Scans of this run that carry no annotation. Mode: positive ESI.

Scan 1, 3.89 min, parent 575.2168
109.099 6
143.104 6
155.100 6
177.053 5
188.107 6
189.089 5
191.145 8
195.099 5
198.160 5
213.135 7
229.100 5
229.967 6
255.053 6
255.157 6
261.109 30
265.185 6
280.114 6
280.923 5
304.074 6
306.207 7
321.011 6
323.184 5
335.170 6
335.212 5
337.102 100
338.104 20
339.106 8
365.132 17
366.149 5
413.039 5
438.258 5
487.351 6
499.384 5
508.099 5
573.277 8
573.325 5

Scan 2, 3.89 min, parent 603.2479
111.079 7
131.084 6
135.081 7
137.065 6
151.039 6
195.032 6
207.069 6
220.057 6
236.963 6
237.162 6
247.067 7
250.098 6
261.108 25
262.112 6
269.101 6
292.068 6
295.196 6
296.047 8
299.072 7
309.175 7
316.100 7
333.019 6
344.166 6
349.196 7
365.134 100
366.136 40
367.145 9
368.144 6
383.757 8
393.225 6
427.018 7
480.737 7
506.183 6
525.376 6
539.681 6
587.695 7

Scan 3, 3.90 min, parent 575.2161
179.101 9
197.132 8
209.079 7
229.042 7
229.091 7
231.147 7
235.133 7
235.164 7
249.059 7
253.161 7
259.098 7
261.109 43
272.175 10
273.111 7
306.190 6
315.083 7
323.109 7
337.103 100
338.048 7
338.105 30
338.231 8
338.937 7
339.104 9
339.195 7
340.080 8
353.194 7
365.133 27
366.132 7
388.249 8
401.998 7
421.249 7
429.162 7
487.255 7
489.719 9
512.168 7
542.012 7

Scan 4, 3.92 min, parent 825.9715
120.091 9
132.085 9
143.083 16
144.069 9
190.130 11
211.122 12
230.148 10
239.126 10
241.134 10
253.164 9
271.847 9
285.134 12
290.185 9
291.155 10
322.191 9
331.182 10
341.198 15
351.243 9
368.054 10
383.204 12
399.239 12
413.261 9
425.241 9
431.252 10
450.264 9
456.283 10
505.325 9
554.596 9
560.609 9
608.873 10
613.239 9
657.711 9
673.215 10
731.365 9
813.576 9
825.962 100

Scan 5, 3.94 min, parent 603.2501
93.071 4
118.158 4
121.103 3
125.101 5
144.086 3
145.100 5
167.084 4
181.046 3
182.988 5
202.098 5
211.098 4
222.207 4
233.028 4
243.139 4
261.109 18
262.109 6
266.121 4
293.156 3
313.094 7
341.938 4
351.694 4
365.134 100
365.191 7
365.229 3
366.138 18
367.143 5
368.958 4
375.106 4
377.083 4
404.065 4
404.209 4
424.110 4
446.223 4
464.062 3
571.299 4
593.503 5

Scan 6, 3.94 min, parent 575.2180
99.082 5
145.100 4
183.117 6
187.151 7
194.154 6
197.120 4
205.162 5
223.135 4
241.106 4
243.083 4
261.108 58
261.150 5
262.112 17
278.051 5
297.283 4
307.126 6
335.179 9
337.104 100
338.104 33
339.112 10
340.062 8
349.163 5
363.176 4
365.133 15
370.273 5
377.288 4
380.221 5
385.254 5
386.660 5
416.095 4
434.653 5
519.289 4
533.299 5
536.126 6
536.301 5
543.162 5

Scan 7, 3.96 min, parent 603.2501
97.066 3
117.071 4
121.098 4
123.081 4
131.000 4
137.055 4
143.081 4
181.057 3
184.071 4
207.117 7
211.128 4
223.106 4
227.136 6
227.172 4
238.149 4
247.130 3
261.107 26
262.112 8
271.130 4
339.212 3
342.703 4
353.194 4
362.881 3
363.171 5
365.134 100
366.137 19
366.190 4
367.140 9
369.233 5
379.713 3
483.169 4
503.659 4
552.818 4
572.307 4
589.837 4
599.548 8

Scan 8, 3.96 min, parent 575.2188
115.090 3
123.079 4
159.084 3
179.000 6
201.158 3
222.198 3
261.109 38
262.113 11
275.175 4
300.187 4
306.708 3
311.055 6
312.670 6
313.205 4
323.284 3
334.177 3
337.029 4
337.104 100
338.108 23
341.148 4
341.196 4
348.717 4
358.083 5
365.129 8
377.219 3
438.137 3
439.195 5
447.219 3
474.259 4
488.229 4
503.302 4
511.250 4
513.203 4
520.317 3
523.360 4
573.284 4

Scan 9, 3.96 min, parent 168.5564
91.032 33
93.069 27
96.089 25
99.044 67
101.021 50
105.035 57
106.036 17
107.083 67
109.060 22
109.100 30
111.046 44
111.079 22
115.034 24
117.074 28
121.098 23
125.068 23
125.095 100
125.987 20
126.931 23
129.052 24
133.016 23
135.087 32
149.102 28
151.034 24
153.091 30
153.130 23
155.055 26
156.040 25
166.057 88

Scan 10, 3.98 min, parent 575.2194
111.064 4
114.102 3
125.095 3
155.040 4
155.107 5
160.985 3
177.130 3
205.099 4
239.196 3
261.110 46
262.112 11
262.956 3
263.107 3
317.137 3
320.687 3
323.084 6
327.207 3
336.015 3
337.102 100
337.194 6
338.109 20
339.106 4
340.106 3
358.081 9
359.190 3
363.131 3
363.188 3
363.215 3
365.131 4
365.220 3
367.215 4
388.684 3
413.257 3
460.284 4
519.764 3
551.322 3

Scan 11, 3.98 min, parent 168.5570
93.030 28
96.962 23
97.989 21
99.042 36
101.021 69
105.033 52
107.084 72
109.029 23
111.045 44
111.075 28
115.005 21
125.095 100
130.005 22
133.014 23
135.079 22
139.076 21
139.111 23
148.991 22
149.030 34
151.074 17
157.054 24
166.055 26
167.038 24

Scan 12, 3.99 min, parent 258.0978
105.033 67
106.034 9
117.089 5
117.112 2
133.017 2
163.075 100
164.077 11
179.001 4
197.010 4
208.002 2
216.027 2
239.127 49
240.130 23
241.131 3
256.265 3
258.100 28

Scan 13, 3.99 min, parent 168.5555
93.069 18
97.027 10
99.008 12
99.043 100
100.931 12
101.023 16
105.032 17
107.048 9
107.084 59
109.066 10
111.044 36
111.075 11
112.988 11
117.088 11
119.039 11
124.085 10
125.091 53
129.039 11
130.009 12
130.157 18
131.002 10
131.084 10
135.079 33
139.012 9
153.089 11
157.051 14
158.040 11
163.028 12
166.056 16

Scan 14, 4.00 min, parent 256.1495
105.033 24
106.035 5
163.074 100
164.077 15
165.081 2
239.135 4

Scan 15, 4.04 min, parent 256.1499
105.033 16
106.037 5
117.090 12
118.096 2
123.043 3
163.074 100
164.078 12
197.081 3
239.128 7

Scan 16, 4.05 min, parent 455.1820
175.043 7
179.000 7
181.129 6
191.069 6
215.017 7
215.040 9
215.084 7
227.061 7
258.113 8
261.108 13
263.162 9
283.160 6
296.167 6
303.292 5
315.130 6
323.184 7
334.126 7
337.164 7
338.129 9
415.212 6
435.217 6
441.223 9
452.258 8
452.473 7
453.208 52
453.290 7
455.186 100

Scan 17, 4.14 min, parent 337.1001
129.088 4
131.032 4
143.081 4
155.110 5
177.053 4
181.126 4
195.166 4
211.139 7
221.245 5
223.088 4
228.123 4
232.085 6
292.146 5
295.190 4
296.211 4
312.037 4
335.170 8
335.216 9
337.103 100

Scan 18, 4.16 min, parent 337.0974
99.080 20
105.035 20
107.088 16
116.107 17
145.100 17
150.063 20
151.066 17
155.105 16
173.144 15
179.040 16
185.130 15
187.113 17
190.108 18
195.138 19
222.100 16
238.054 16
245.183 15
257.143 16
257.252 13
269.107 15
273.180 24
275.122 16
280.174 17
289.123 18
301.211 16
319.183 15
321.203 20
335.182 24
335.216 100

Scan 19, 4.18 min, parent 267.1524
95.088 6
99.042 5
105.063 5
109.027 4
124.047 6
125.057 5
132.957 5
133.092 5
133.965 5
137.095 4
149.055 9
161.099 6
163.113 5
181.011 4
193.110 5
199.107 5
207.102 8
207.143 5
208.140 7
209.116 5
221.156 4
229.124 6
233.153 6
234.207 5
238.130 4
247.170 4
247.230 5
249.102 5
250.171 5
250.897 6
251.163 6
254.079 5
259.139 5
260.136 5
265.101 6
267.155 100

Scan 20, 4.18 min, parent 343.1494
101.061 6
105.034 41
105.070 7
123.114 6
126.093 7
135.044 6
149.134 7
151.122 7
163.074 100
164.047 6
164.078 10
179.149 6
185.084 6
195.096 7
200.014 7
211.090 6
238.094 7
251.055 7
251.118 7
265.149 7
267.155 6
283.020 6
287.105 7
289.169 6
293.170 7
295.083 6
306.176 7
321.118 7
323.186 6
328.067 6
341.090 5
341.173 6
341.246 7

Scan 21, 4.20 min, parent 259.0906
97.038 5
97.064 6
109.104 7
111.113 4
113.057 4
134.090 5
137.097 5
139.008 4
139.071 5
142.095 4
145.025 5
164.080 7
165.088 8
167.146 5
181.086 6
185.084 6
188.175 4
195.132 5
197.012 5
198.085 5
201.127 4
219.207 4
225.144 5
226.151 4
227.170 5
237.221 7
239.126 6
241.221 5
243.092 4
243.186 5
249.125 4
257.243 19
259.094 100

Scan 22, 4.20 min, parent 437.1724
116.060 9
120.089 8
123.050 7
133.030 8
139.076 9
147.081 7
159.077 9
163.076 7
173.068 7
175.093 8
177.111 8
191.069 11
192.087 7
201.108 12
209.111 7
222.017 7
224.119 8
225.073 9
227.139 11
239.153 7
295.153 7
306.169 8
307.157 7
310.011 8
317.135 9
329.177 7
337.106 8
377.156 29
378.160 15
381.284 7
392.181 8
401.208 7
421.263 10
435.236 23
435.270 30
437.175 100

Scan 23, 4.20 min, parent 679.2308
105.067 9
115.075 9
133.060 9
141.066 9
143.112 8
155.030 10
177.085 10
177.132 9
183.101 8
211.108 9
259.101 9
261.113 14
266.164 9
312.185 10
317.175 9
325.205 9
333.205 9
337.104 76
338.109 9
339.104 8
349.204 10
362.029 10
365.134 100
366.138 26
392.980 9
409.740 10
415.491 10
426.673 13
462.684 10
477.291 9
502.290 10
568.181 10
636.375 9
643.370 11
653.191 12
655.393 9

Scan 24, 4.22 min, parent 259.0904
97.062 6
101.057 3
103.074 3
105.000 2
106.062 2
107.087 4
109.105 3
117.092 7
121.105 3
123.078 3
141.095 2
145.097 3
157.015 3
163.075 3
164.077 6
169.053 2
187.143 3
189.125 2
191.038 2
192.106 3
193.119 3
200.093 3
201.183 3
207.069 2
211.165 3
213.065 3
219.963 2
221.070 3
221.215 2
234.943 3
237.058 3
238.091 3
243.207 2
245.103 5
257.247 12
259.093 100

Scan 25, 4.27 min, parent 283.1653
94.071 6
103.051 6
104.059 6
105.034 6
105.070 10
107.048 100
108.054 15
111.081 6
115.077 5
121.108 6
125.130 5
133.063 8
135.124 6
137.057 5
139.112 7
145.100 5
147.079 6
149.098 5
149.131 5
163.145 5
175.119 5
179.107 6
185.146 7
189.128 31
190.131 5
192.073 7
211.214 6
217.165 6
229.096 6
238.057 5
247.237 7
263.163 9
264.098 6
274.158 7
281.177 7
283.168 28

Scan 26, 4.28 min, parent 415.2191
97.064 16
97.099 17
106.076 18
111.041 16
116.051 21
125.095 42
141.963 21
154.096 16
163.076 15
166.060 19
168.070 17
171.099 73
172.112 15
177.103 16
183.106 18
189.070 17
189.110 100
199.076 17
208.140 14
223.132 28
223.175 18
227.126 75
234.204 18
251.124 17
278.071 14
297.207 15
325.113 14
361.239 15
378.200 24
379.246 23
386.183 17
397.220 35
398.224 32
399.229 21
406.218 22
413.140 19

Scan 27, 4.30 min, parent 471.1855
109.101 11
126.104 9
133.097 14
139.111 9
145.061 10
161.097 11
175.146 11
177.132 9
180.065 9
197.062 9
209.047 21
213.112 9
215.025 9
227.055 21
228.129 13
231.124 9
233.075 9
241.011 11
245.069 19
249.133 9
251.165 9
253.132 9
261.108 43
265.139 9
268.129 11
300.149 11
335.177 9
338.260 9
353.235 10
357.177 10
406.198 9
417.253 15
435.273 11
437.280 9
469.269 12
471.188 100

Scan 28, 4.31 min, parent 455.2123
95.041 90
129.075 66
149.095 97
151.066 76
171.107 66
207.100 66
213.024 66
228.096 66
229.100 72
231.123 83
233.046 76
245.834 83
251.042 76
253.116 72
268.156 76
277.217 90
285.275 76
287.122 93
306.120 93
323.148 69
325.196 72
343.244 83
351.179 83
401.273 79
405.181 76
413.261 69
423.128 72
423.169 72
430.184 69
437.210 69
437.252 69
439.210 76
452.267 72
453.146 97
453.201 100
453.391 90

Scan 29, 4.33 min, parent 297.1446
105.034 7
107.049 100
108.052 11
109.097 7
121.100 6
123.112 7
131.052 7
133.064 29
133.099 8
147.114 6
151.149 7
155.100 8
169.061 7
173.138 7
177.087 11
186.062 9
191.101 7
193.157 7
197.120 9
199.090 7
200.085 9
203.180 8
209.156 7
231.102 8
235.170 9
237.101 7
239.232 7
242.064 8
253.142 7
257.248 33
258.247 19
260.206 11
275.256 21
276.265 9
286.041 7
289.147 8

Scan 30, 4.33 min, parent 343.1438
105.033 37
106.033 8
111.081 7
123.013 8
123.083 6
125.054 6
129.050 7
145.097 9
156.114 7
162.817 9
163.074 100
164.078 34
183.072 7
193.126 13
195.135 6
211.133 7
221.120 7
233.192 6
243.133 6
248.093 10
261.093 6
263.085 8
265.207 9
280.150 9
293.215 12
300.245 7
309.958 7
311.223 12
313.095 7
324.168 7
325.200 9
337.142 7
341.078 7
341.140 7
341.175 7
343.148 9

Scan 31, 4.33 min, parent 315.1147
91.054 7
105.033 20
106.032 7
107.048 17
108.054 7
111.121 6
113.100 7
127.113 7
133.062 11
134.067 7
138.100 6
149.059 100
149.095 6
150.062 30
151.066 7
159.102 6
171.138 6
173.097 6
173.136 7
177.087 10
181.122 6
230.118 7
241.190 6
242.086 6
255.173 6
257.143 6
259.213 8
263.736 6
274.084 6
287.145 8
288.143 8
291.063 7
295.083 6
297.157 7
313.159 9
313.215 6

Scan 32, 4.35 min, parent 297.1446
93.076 4
107.049 100
108.053 5
109.099 5
111.077 7
123.115 4
133.062 14
133.101 5
135.116 4
139.080 5
142.157 5
163.073 9
163.142 5
167.145 6
173.154 4
177.088 9
179.139 5
192.076 5
193.099 5
194.137 5
205.179 5
207.140 5
210.112 5
232.113 4
237.232 5
239.234 6
245.180 5
246.096 6
256.796 5
257.245 32
258.252 8
264.134 7
270.139 5
275.254 11
279.190 5
279.222 5

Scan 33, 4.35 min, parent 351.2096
129.054 6
131.082 6
133.058 9
149.090 6
159.127 6
163.150 8
173.091 6
179.930 7
183.074 7
185.073 8
187.151 7
195.057 6
204.175 6
214.096 7
223.153 7
224.134 6
235.088 7
235.127 6
251.131 9
265.088 6
270.148 6
273.176 6
289.143 5
289.857 8
295.192 6
309.154 6
313.194 6
328.092 6
331.176 6
332.185 7
333.200 6
333.349 6
348.105 7
349.199 29
351.212 100

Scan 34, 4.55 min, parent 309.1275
106.074 8
107.049 8
109.064 8
111.081 9
130.080 8
135.082 9
135.118 7
137.060 7
137.097 8
140.123 7
153.054 7
155.107 8
163.071 5
177.133 7
189.128 7
197.081 8
207.132 7
216.120 7
219.076 10
221.005 8
260.116 7
267.102 7
281.100 7
285.064 7
286.115 8
289.062 9
289.167 7
290.165 7
291.178 6
292.218 7
299.075 8
306.193 9
306.357 7
307.152 8
307.188 13
309.130 100

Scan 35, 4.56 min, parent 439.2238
97.967 7
123.042 7
124.049 6
125.059 6
129.088 7
163.109 8
169.100 6
178.998 7
179.051 6
199.077 6
204.186 8
212.048 7
213.123 6
244.185 8
266.248 7
295.179 7
305.204 5
321.175 6
341.133 8
359.074 7
359.241 12
362.105 10
371.165 7
403.263 6
405.225 8
407.233 8
407.261 6
417.195 7
421.247 4
437.152 7
437.217 9
437.246 12
437.284 7
439.229 100

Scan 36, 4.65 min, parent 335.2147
91.054 10
105.034 30
106.035 9
107.061 13
114.094 14
116.047 11
121.100 21
135.116 9
145.047 13
149.057 27
150.062 32
152.059 10
166.022 12
181.054 12
203.111 15
234.119 12
253.082 13
261.105 10
280.234 11
291.199 13
291.685 10
293.092 10
293.143 11
299.041 10
315.154 11
317.204 19
318.139 10
320.289 12
323.678 11
325.203 10
333.165 19
333.201 9
335.217 100

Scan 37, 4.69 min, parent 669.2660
95.084 8
130.073 8
139.064 10
141.062 8
153.086 9
161.094 8
163.081 9
177.119 9
193.108 8
204.110 10
205.128 12
207.137 9
227.138 13
233.044 9
241.079 8
258.139 8
284.098 9
309.136 8
325.174 8
337.171 8
353.229 10
355.181 8
357.249 8
382.108 8
404.057 9
421.253 8
435.074 10
461.142 8
472.054 8
477.152 12
479.282 8
489.192 8
495.292 9
609.815 11
667.355 12
669.273 100

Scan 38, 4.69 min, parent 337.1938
107.084 19
108.088 24
109.068 25
131.086 21
148.048 21
168.131 21
172.052 20
193.116 23
197.040 19
197.073 26
201.003 23
205.122 20
211.096 19
241.079 17
267.141 19
275.125 20
282.208 22
286.193 21
289.093 20
296.081 21
296.143 19
302.164 20
305.164 23
315.125 21
317.101 14
331.218 21
333.073 25
335.216 100
335.329 15
337.196 89

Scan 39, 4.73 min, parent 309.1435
102.043 15
103.053 12
105.068 10
119.048 12
127.055 9
128.062 10
133.063 12
137.059 29
147.044 13
147.076 15
153.066 9
157.109 8
161.060 15
162.068 27
163.075 20
169.066 8
169.097 10
178.078 16
181.100 10
185.093 25
188.079 10
189.070 9
191.104 15
201.166 10
203.103 9
207.079 25
208.083 13
217.121 10
219.132 9
235.073 24
255.102 11
267.100 27
269.136 11
277.122 31
307.182 12
309.147 100

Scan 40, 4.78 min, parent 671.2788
99.044 6
105.032 7
107.049 6
119.089 6
148.089 5
150.102 7
163.074 6
169.025 5
207.106 7
210.014 5
227.130 9
243.182 6
261.095 5
278.221 5
306.179 5
311.216 5
323.141 5
333.204 5
389.253 5
419.916 7
455.192 6
467.288 7
472.045 5
483.227 6
489.205 5
490.300 6
493.250 5
527.274 6
566.306 7
621.120 6
648.388 5
654.360 8
668.334 10
669.271 22
669.378 10
671.288 100

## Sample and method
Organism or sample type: Homo sapiens
Mass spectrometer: maXis
Material: skin swab
Dataset: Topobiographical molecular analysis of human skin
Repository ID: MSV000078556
